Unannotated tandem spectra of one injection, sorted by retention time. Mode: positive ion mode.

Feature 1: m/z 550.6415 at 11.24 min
mass <- c(547.3378, 142.9374, 255.1187, 317.1724, 193.0861, 223.0949, 285.1565)
int <- c(100, 82, 68, 57, 52, 50, 48)

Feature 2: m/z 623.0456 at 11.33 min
mass <- c(540.0059, 558.0143, 455.9908, 475.9921, 477.9922, 541.0104, 413.9763, 218.9179, 373.9634, 415.9680, 90.9769, 333.9474, 158.9626, 559.0193)
int <- c(100, 39, 20, 19, 19, 18, 14, 14, 14, 11, 11, 10, 10, 9)

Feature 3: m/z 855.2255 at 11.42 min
mass <- c(355.0692, 357.0665, 372.1026, 226.9510, 373.0988, 446.1204, 223.0645, 371.0977, 359.0279, 356.0717, 430.0902, 299.0741, 282.0556, 216.9198)
int <- c(100, 92, 92, 78, 71, 67, 66, 65, 62, 62, 60, 56, 38, 36)

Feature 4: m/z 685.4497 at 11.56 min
mass <- c(216.9224, 226.9511, 519.2748, 158.9630, 190.9223, 233.9141, 479.2220, 352.8929, 337.1652, 369.1976, 683.3318, 148.9834, 90.9749, 329.0539)
int <- c(100, 39, 36, 31, 31, 30, 29, 29, 28, 26, 25, 24, 22, 22)

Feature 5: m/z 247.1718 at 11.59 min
mass <- c(124.0869, 148.0858, 107.0600, 83.0612, 125.0906, 66.0352, 165.1127, 156.0969)
int <- c(100, 19, 13, 9, 6, 6, 5, 2)

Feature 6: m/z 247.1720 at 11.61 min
mass <- c(124.0867, 148.0867, 107.0589, 83.0616, 66.0338, 125.0900, 165.1118)
int <- c(100, 17, 11, 7, 6, 5, 5)

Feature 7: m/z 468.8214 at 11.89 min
mass <- c(90.9766, 80.9481, 184.8884, 107.9663, 64.9776, 82.9443, 237.1084, 318.7883, 409.2212, 123.0432, 117.9611, 343.2267, 132.9858, 184.9777)
int <- c(100, 89, 27, 25, 23, 20, 19, 17, 14, 13, 12, 12, 11, 11)

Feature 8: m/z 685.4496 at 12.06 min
mass <- c(226.9503, 158.9645, 218.9196, 80.9476, 216.9270, 90.9758, 243.9345, 200.9521, 236.9043, 683.3645, 317.2061)
int <- c(100, 68, 61, 50, 49, 32, 26, 25, 24, 24, 23)

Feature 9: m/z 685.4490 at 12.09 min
mass <- c(216.9215, 226.9499, 123.0417, 344.8725, 90.9770, 330.8430, 564.2286, 181.0848, 80.9454)
int <- c(100, 84, 39, 34, 33, 27, 25, 25, 24)

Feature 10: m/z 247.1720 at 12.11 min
mass <- c(124.0868, 148.0872, 83.0597, 107.0603, 125.0903, 165.1150, 66.0348)
int <- c(100, 17, 11, 9, 6, 4, 4)

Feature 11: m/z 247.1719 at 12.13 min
mass <- c(124.0871, 148.0875, 83.0593, 107.0605, 125.0889, 66.0343, 165.1127)
int <- c(100, 15, 10, 10, 8, 7, 4)

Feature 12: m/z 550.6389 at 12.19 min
mass <- c(90.9767, 158.9630, 156.9869, 216.9243, 209.0783, 323.1608, 154.9948, 249.1146, 237.1115, 205.0503, 346.1777, 218.9232, 226.9555)
int <- c(100, 59, 52, 41, 37, 36, 30, 30, 29, 27, 26, 26, 25)

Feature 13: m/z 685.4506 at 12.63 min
mass <- c(216.9215, 226.9507, 158.9638, 148.9795, 107.9665, 342.8718, 352.9009, 284.8112, 280.8954, 433.1258, 683.6324, 278.8994, 243.0201)
int <- c(100, 79, 43, 22, 22, 20, 19, 19, 18, 18, 18, 17, 17)

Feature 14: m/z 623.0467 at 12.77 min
mass <- c(540.0052, 158.9648, 226.9518, 477.9893, 216.9213, 413.9793, 90.9775, 558.0218, 455.9905, 415.9708, 331.9576, 218.9201, 200.9479, 337.1778)
int <- c(100, 41, 38, 36, 28, 21, 17, 16, 15, 14, 12, 11, 10, 10)

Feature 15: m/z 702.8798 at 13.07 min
mass <- c(226.9515, 158.9653, 362.9229, 200.9504, 430.9173, 227.9525, 294.9383, 270.8638, 208.8918, 387.1355, 206.8946, 374.8397, 646.5626, 569.0273)
int <- c(100, 24, 18, 14, 8, 8, 7, 7, 6, 6, 6, 6, 6, 5)

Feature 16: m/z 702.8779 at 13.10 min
mass <- c(226.9519, 158.9641, 362.9305, 216.9224, 430.9189, 200.9537, 90.9764, 294.9393, 208.8902, 64.9762, 296.8615, 291.8744, 218.9260, 699.5912)
int <- c(100, 33, 27, 11, 10, 10, 7, 6, 5, 5, 5, 4, 4, 4)

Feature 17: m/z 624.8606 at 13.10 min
mass <- c(622.0299, 226.9517, 216.9227, 623.0317, 540.0046, 158.9630, 218.9203, 477.9908, 200.9515, 541.0105, 475.9928, 393.9766, 352.9050, 558.0377)
int <- c(100, 20, 17, 13, 11, 5, 4, 3, 3, 3, 2, 2, 2, 2)

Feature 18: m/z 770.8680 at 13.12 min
mass <- c(226.9514, 362.9251, 158.9628, 430.9156, 90.9762, 216.9258, 200.9502, 294.9395, 498.8974, 218.9230, 352.8982, 412.8528, 206.8937, 227.9513)
int <- c(100, 34, 23, 22, 15, 12, 12, 12, 8, 6, 6, 6, 5, 5)

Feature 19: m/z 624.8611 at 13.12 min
mass <- c(622.0297, 226.9507, 623.0305, 540.0060, 158.9630, 216.9225, 218.9211, 477.9913, 475.9974, 90.9776, 558.0183, 393.9610)
int <- c(100, 18, 14, 13, 10, 8, 7, 4, 4, 3, 2, 2)

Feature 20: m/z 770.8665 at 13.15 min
mass <- c(226.9521, 362.9281, 430.9129, 158.9628, 294.9386, 498.9011, 200.9524, 566.8769, 90.9777, 227.9575, 767.4709, 364.9310, 336.9233)
int <- c(100, 37, 32, 12, 9, 7, 6, 4, 4, 4, 3, 2, 2)

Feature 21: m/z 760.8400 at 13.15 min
mass <- c(226.9524, 352.8982, 216.9240, 420.8847, 362.9267, 488.8750, 158.9626, 422.8866, 354.8969, 430.9201, 200.9529, 90.9752, 101.0704, 294.9432)
int <- c(100, 55, 36, 32, 24, 16, 12, 12, 11, 11, 10, 8, 8, 7)

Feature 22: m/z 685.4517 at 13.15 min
mass <- c(226.9521, 216.9245, 158.9641, 200.9510, 90.9759, 217.9271, 280.8961, 362.9266, 218.9200, 352.8973, 370.1935, 421.8813)
int <- c(100, 47, 37, 30, 18, 16, 15, 13, 12, 10, 10, 9)

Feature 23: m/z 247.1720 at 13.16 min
mass <- c(124.0868, 148.0867, 107.0598, 83.0603, 125.0903, 66.0345, 165.1135)
int <- c(100, 16, 12, 9, 6, 5, 4)

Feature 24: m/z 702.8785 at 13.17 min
mass <- c(226.9514, 362.9260, 158.9648, 430.9138, 294.9414, 90.9767, 200.9551, 227.9524)
int <- c(100, 18, 17, 7, 7, 5, 3, 2)

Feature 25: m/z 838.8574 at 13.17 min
mass <- c(226.9523, 430.9123, 362.9264, 498.8997, 566.8893, 294.9403, 158.9646, 634.8802, 90.9765, 567.8876, 431.9099, 500.9101, 336.9232, 242.9290)
int <- c(100, 95, 93, 17, 15, 15, 11, 7, 6, 5, 5, 4, 4, 4)

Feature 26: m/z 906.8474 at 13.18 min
mass <- c(226.9524, 430.9122, 362.9268, 498.9020, 566.8958, 247.1681, 634.8688, 158.9647, 294.9413, 420.8848, 567.8831, 499.9065, 702.8626, 431.9192)
int <- c(100, 95, 71, 40, 30, 23, 18, 16, 13, 8, 7, 7, 7, 6)

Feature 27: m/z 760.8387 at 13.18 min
mass <- c(226.9528, 352.8976, 216.9211, 354.8955, 420.8855, 90.9760, 362.9241, 218.9181, 158.9639, 488.8747, 472.9027, 200.9516, 430.9088, 336.9281)
int <- c(100, 24, 20, 16, 15, 11, 11, 10, 10, 9, 7, 7, 7, 6)

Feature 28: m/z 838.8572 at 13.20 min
mass <- c(226.9513, 362.9255, 430.9127, 566.8867, 498.8999, 294.9385, 158.9638, 431.9153, 336.9276, 634.8857, 90.9765, 499.9042, 702.8558, 427.8645)
int <- c(100, 73, 72, 15, 13, 11, 10, 9, 5, 4, 4, 4, 3, 3)

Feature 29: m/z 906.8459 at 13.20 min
mass <- c(226.9523, 362.9255, 430.9149, 247.1662, 498.9045, 566.8890, 431.9176, 124.0869, 634.8846, 499.9095, 702.8632, 352.9038, 568.8143, 294.9384)
int <- c(100, 72, 52, 34, 27, 12, 10, 9, 8, 7, 6, 6, 6, 5)

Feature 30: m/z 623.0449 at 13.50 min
mass <- c(540.0067, 477.9904, 558.0148, 455.9868, 393.9691, 475.9950, 541.0111, 413.9772, 415.9747, 478.9947, 351.9572, 289.9450, 331.9539, 290.9306)
int <- c(100, 40, 30, 24, 20, 16, 12, 11, 10, 8, 6, 5, 5, 5)

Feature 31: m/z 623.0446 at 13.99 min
mass <- c(540.0066, 477.9896, 558.0171, 475.9954, 455.9878, 393.9695, 415.9735, 413.9774, 541.0064, 331.9568, 351.9619, 457.9872, 289.9450, 291.9416)
int <- c(100, 37, 29, 19, 16, 15, 14, 11, 11, 9, 8, 5, 5, 4)

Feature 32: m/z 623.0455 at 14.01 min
mass <- c(623.0475, 540.0187, 477.9988, 558.0287, 476.0023, 393.9783, 455.9948, 415.9810, 541.0187, 413.9841, 331.9606, 457.9920, 559.0289, 289.9489)
int <- c(100, 99, 40, 34, 22, 18, 17, 12, 12, 11, 10, 7, 6, 6)

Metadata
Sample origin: Homo sapiens
Mass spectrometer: maXis
Preparation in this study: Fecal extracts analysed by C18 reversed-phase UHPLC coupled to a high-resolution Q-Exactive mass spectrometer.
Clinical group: Crohn's disease
Material: feces
Dataset: IBD Severity Part 2 Human Samples
